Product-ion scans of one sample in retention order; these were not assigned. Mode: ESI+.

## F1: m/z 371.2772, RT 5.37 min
(115.0868,29)
(330.2106,26)
(330.2485,9)
(336.2977,5)
(343.3327,9)
(353.3163,17)
(371.2773,999)

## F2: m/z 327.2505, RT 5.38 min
(95.0160,17)
(286.2163,14)
(286.3102,57)
(310.3101,31)
(327.2506,999)

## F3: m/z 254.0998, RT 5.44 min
(87.0442,74)
(172.0970,999)
(186.1126,29)
(194.0789,75)
(254.1000,360)

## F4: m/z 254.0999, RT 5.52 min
(87.0442,84)
(172.0970,999)
(186.1126,22)
(194.0789,76)
(254.1000,377)

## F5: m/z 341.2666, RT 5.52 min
(300.2321,14)
(300.2433,9)
(300.2892,27)
(301.0749,11)
(341.2668,999)

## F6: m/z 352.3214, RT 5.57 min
(81.0701,48)
(95.0856,59)
(97.1013,20)
(109.1013,49)
(123.1170,47)
(137.1327,39)
(151.1483,21)
(299.2731,22)
(311.2553,244)
(317.2840,77)
(335.2945,990)
(352.3215,999)

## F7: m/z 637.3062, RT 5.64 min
(91.9280,21)
(135.1749,15)
(196.8801,17)
(203.1197,21)
(249.2792,18)
(291.8995,15)
(312.1270,19)
(314.7079,15)
(322.3442,15)
(327.3069,15)
(354.2904,15)
(432.7210,16)
(457.4466,16)
(465.2104,98)
(525.1799,26)
(581.2438,515)
(591.3513,24)
(637.3065,999)

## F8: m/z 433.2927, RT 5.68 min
(387.2881,12)
(387.3246,19)
(392.2859,24)
(392.3135,6)
(415.3203,5)
(415.3565,6)
(433.2931,999)

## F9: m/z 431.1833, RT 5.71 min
(385.3086,33)
(389.3031,15)
(390.3069,87)
(431.1836,999)

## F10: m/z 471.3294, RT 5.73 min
(359.2070,12)
(425.3031,7)
(430.3004,8)
(471.3296,999)

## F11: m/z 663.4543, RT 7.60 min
(495.2661,94)
(551.3288,355)
(607.3920,982)
(663.4545,999)

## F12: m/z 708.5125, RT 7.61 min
(551.3286,38)
(607.3920,223)
(663.4547,999)
(708.5131,220)

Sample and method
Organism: Methylobacter tundripaludum
Instrument: Q-Exactive
Preparation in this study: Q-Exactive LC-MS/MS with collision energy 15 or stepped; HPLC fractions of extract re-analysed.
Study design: Non-targeted MS/MS screening of natural products from the methanotroph Methylobacter tundripaludum. Wild type, a knockout mutant and 15N-labelled cultures were analysed, along with chromatographic fractions for structure elucidation.
Method: collision energy 15
Study: Methylobacter Natural Product Discovery
Tags: Natural Products, Mass spectrometry, MS/MS, Discovery
